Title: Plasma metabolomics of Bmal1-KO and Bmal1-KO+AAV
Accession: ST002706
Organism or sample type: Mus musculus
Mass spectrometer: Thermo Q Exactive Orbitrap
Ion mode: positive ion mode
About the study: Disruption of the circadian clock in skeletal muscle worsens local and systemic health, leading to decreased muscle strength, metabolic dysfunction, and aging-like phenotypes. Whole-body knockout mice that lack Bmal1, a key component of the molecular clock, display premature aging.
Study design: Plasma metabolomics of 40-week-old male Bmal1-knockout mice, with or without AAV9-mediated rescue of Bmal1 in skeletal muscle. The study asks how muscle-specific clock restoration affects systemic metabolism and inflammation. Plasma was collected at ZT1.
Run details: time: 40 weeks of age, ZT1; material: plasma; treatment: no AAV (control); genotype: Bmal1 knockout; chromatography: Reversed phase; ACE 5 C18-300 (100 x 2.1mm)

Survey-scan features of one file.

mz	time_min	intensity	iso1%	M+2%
128.017	0.76	6.1e5	-	-
123.044	0.76	4.7e5	-	-
83.061	0.76	4.5e5	-	-
184.072	0.76	3.3e5	-	-
115.075	0.76	3.0e5	-	-
139.111	0.76	2.8e5	-	-
256.102	0.76	2.8e5	-	-
125.096	0.76	2.7e5	-	-
121.065	0.76	1.9e5	-	-
74.060	0.77	8.4e5	-	-
190.163	0.77	6.9e5	-	-
84.081	0.77	6.6e5	-	-
107.049	0.77	6.4e5	-	-
288.073	0.77	5.9e5	-	-
101.060	0.77	5.5e5	-	-
221.063	0.77	4.8e5	-	-
73.029	0.77	4.2e5	-	-
89.060	0.77	2.9e5	-	-
134.044	0.77	2.7e5	-	-
101.023	0.77	2.5e5	-	-
91.054	0.77	2.3e5	-	-
113.060	0.77	1.5e5	-	-
153.128	0.77	1.3e5	-	-
106.086	0.77	1.1e5	-	-
167.021	0.77	9.4e5	-	-
186.076	0.77	7.3e5	-	-
168.065	0.77	5.4e5	-	-
99.081	0.77	3.3e5	-	-
225.121	0.77	2.9e5	-	-
116.053	0.77	2.7e5	-	-
133.049	0.77	2.4e5	-	-
125.023	0.77	1.4e5	-	-
71.050	0.77	1.2e5	-	-
83.049	0.77	1.0e5	-	-
91.039	0.77	9.6e5	-	-
247.058	0.77	8.6e5	-	-
289.090	0.77	8.5e5	-	-
117.054	0.77	7.3e5	-	-
119.034	0.77	6.5e5	-	-
271.081	0.77	5.3e5	-	-
349.120	0.77	4.4e5	-	-
290.076	0.77	4.1e5	-	-
221.152	0.77	3.5e5	-	-
103.039	0.78	9.8e5	-	-
171.089	0.78	3.4e5	-	-
113.023	0.78	3.1e5	-	-
143.106	0.78	2.8e5	-	-
86.060	0.78	2.7e5	-	-
155.010	0.78	2.4e5	-	-
206.071	0.78	1.9e5	-	-
129.054	0.78	1.3e5	-	-
111.044	0.78	1.3e5	-	-
125.060	0.78	1.1e5	-	-
157.169	0.78	8.1e5	-	-
409.110	0.78	2.6e5	-	-
218.940	0.78	2.2e5	-	-
310.054	0.78	1.9e5	-	-
413.082	0.79	3.5e5	-	-
308.954	0.79	3.4e5	-	-
170.970	0.79	3.0e5	-	-
382.886	0.79	2.3e5	-	-
215.041	0.79	1.7e5	-	-
274.088	0.79	4.7e5	-	-
250.995	0.79	3.5e5	-	-
366.912	0.79	3.1e5	-	-
233.061	0.79	2.6e5	-	-
186.053	0.79	1.8e5	-	-
380.890	0.79	1.1e5	-	-
407.074	0.79	7.7e5	9	-
229.048	0.79	7.0e5	-	-
164.029	0.79	4.8e5	-	-
501.030	0.79	4.2e5	-	-
364.914	0.79	3.9e5	-	-
443.071	0.79	3.6e5	-	-
264.010	0.79	3.6e5	-	-
429.059	0.79	3.5e5	-	-
436.882	0.79	2.5e5	-	-
176.029	0.79	1.9e5	-	-
156.877	0.79	7.4e5	-	-
392.901	0.79	3.7e5	-	-
200.103	0.79	2.1e5	-	-
512.812	0.79	2.0e5	-	-
406.077	0.79	1.9e5	-	-
380.921	0.80	6.5e5	-	-
492.844	0.80	4.4e5	-	-
390.708	0.80	4.2e5	-	-
374.734	0.80	4.1e5	-	-
288.769	0.80	4.1e5	-	-
228.812	0.80	2.9e5	-	-
158.875	0.80	1.9e5	-	-
506.624	0.80	1.8e5	-	-
434.886	0.80	1.8e5	-	-
228.052	0.80	1.7e5	-	-
498.834	0.80	1.6e5	-	-
321.043	0.80	1.5e5	-	-
270.796	0.80	9.8e5	-	-
114.893	0.80	9.8e5	-	-
200.858	0.80	9.5e5	-	-
175.057	0.80	9.1e5	-	-
258.816	0.80	8.9e5	-	-
170.042	0.80	7.1e5	-	-
274.791	0.80	6.1e5	-	-
494.841	0.80	6.0e5	-	-
468.139	0.80	5.9e5	-	-
216.833	0.80	5.9e5	-	-
314.777	0.80	5.4e5	-	-
170.853	0.80	4.9e5	-	-
394.899	0.80	4.6e5	-	-
496.838	0.80	4.2e5	-	-
181.058	0.80	3.6e5	-	-
332.748	0.80	3.6e5	-	-
328.755	0.80	3.5e5	-	-
312.782	0.80	3.4e5	-	-
140.980	0.80	3.2e5	-	-
172.852	0.80	3.2e5	-	-
319.972	0.80	3.1e5	-	-
510.815	0.80	3.0e5	-	-
271.965	0.80	2.9e5	-	-
404.684	0.80	2.6e5	-	-
230.809	0.80	2.4e5	-	-
207.998	0.80	2.0e5	-	-
467.142	0.80	2.0e5	-	-
450.662	0.80	1.8e5	-	-
616.944	0.80	1.8e5	-	-
276.788	0.80	1.8e5	-	-
234.096	0.80	1.6e5	-	-
438.879	0.80	1.5e5	-	-
202.855	0.80	1.5e5	-	-
464.640	0.80	1.3e5	-	-
444.672	0.80	1.3e5	-	-
122.069	0.80	7.6e5	-	-
330.752	0.80	6.7e5	-	-
192.023	0.80	5.6e5	-	-
336.940	0.80	5.1e5	-	-
388.710	0.80	4.8e5	-	-
396.008	0.80	4.7e5	-	-
372.736	0.80	4.5e5	-	-
316.776	0.80	3.2e5	-	-
446.669	0.80	3.2e5	-	-
217.067	0.80	3.0e5	-	-
286.770	0.80	2.9e5	-	-
386.713	0.80	2.6e5	-	-
448.666	0.80	2.4e5	-	-
346.726	0.80	2.4e5	-	-
406.682	0.80	2.3e5	-	-
370.739	0.80	2.3e5	-	-
430.695	0.80	2.2e5	-	-
356.021	0.80	2.0e5	-	-
321.970	0.80	1.9e5	-	-
432.692	0.80	1.8e5	-	-
508.818	0.80	1.7e5	-	-
222.084	0.80	1.5e5	-	-
552.798	0.80	1.4e5	-	-
402.686	0.80	1.3e5	-	-
344.728	0.80	1.2e5	-	-
511.925	0.80	1.1e5	-	-
244.079	0.81	6.8e5	-	-
354.024	0.81	4.6e5	-	-
398.005	0.81	3.1e5	-	-
455.963	0.81	2.7e5	-	-
453.966	0.81	2.6e5	-	-
290.764	0.81	2.3e5	-	-
142.900	0.81	2.2e5	-	-
392.705	0.81	2.2e5	-	-
334.747	0.81	1.5e5	-	-
504.628	0.81	1.4e5	-	-
513.921	0.81	1.4e5	-	-
229.979	0.81	1.4e5	-	-
303.085	0.81	2.7e5	-	-
411.981	0.81	1.6e5	-	-
396.895	0.81	1.6e5	-	-
462.643	0.81	1.5e5	-	-
287.937	0.81	1.2e5	-	-
469.871	0.81	1.2e5	-	-
413.979	0.81	1.1e5	-	-
434.688	0.81	1.1e5	-	-
469.941	0.81	1.0e5	-	-
271.039	0.81	7.9e5	-	-
143.054	0.81	7.8e5	-	-
126.052	0.81	6.8e5	-	-
241.007	0.81	5.4e5	-	-
104.992	0.81	4.8e5	-	-
165.013	0.81	4.8e5	-	-
328.998	0.81	3.6e5	-	-
84.019	0.81	2.9e5	-	-
135.003	0.81	2.6e5	-	-
185.041	0.81	2.1e5	-	-
287.012	0.81	2.0e5	-	-
282.822	0.81	1.9e5	-	-
458.087	0.81	1.9e5	-	-
189.046	0.81	1.8e5	-	-
107.967	0.81	1.8e5	-	-
116.891	0.81	1.7e5	-	-
218.920	0.81	1.7e5	-	-
102.091	0.81	1.4e5	-	-
477.168	0.81	1.4e5	-	-
511.855	0.81	1.2e5	-	-
116.992	0.81	1.2e5	-	-
400.129	0.81	1.0e5	-	-
206.893	0.82	7.8e5	-	-
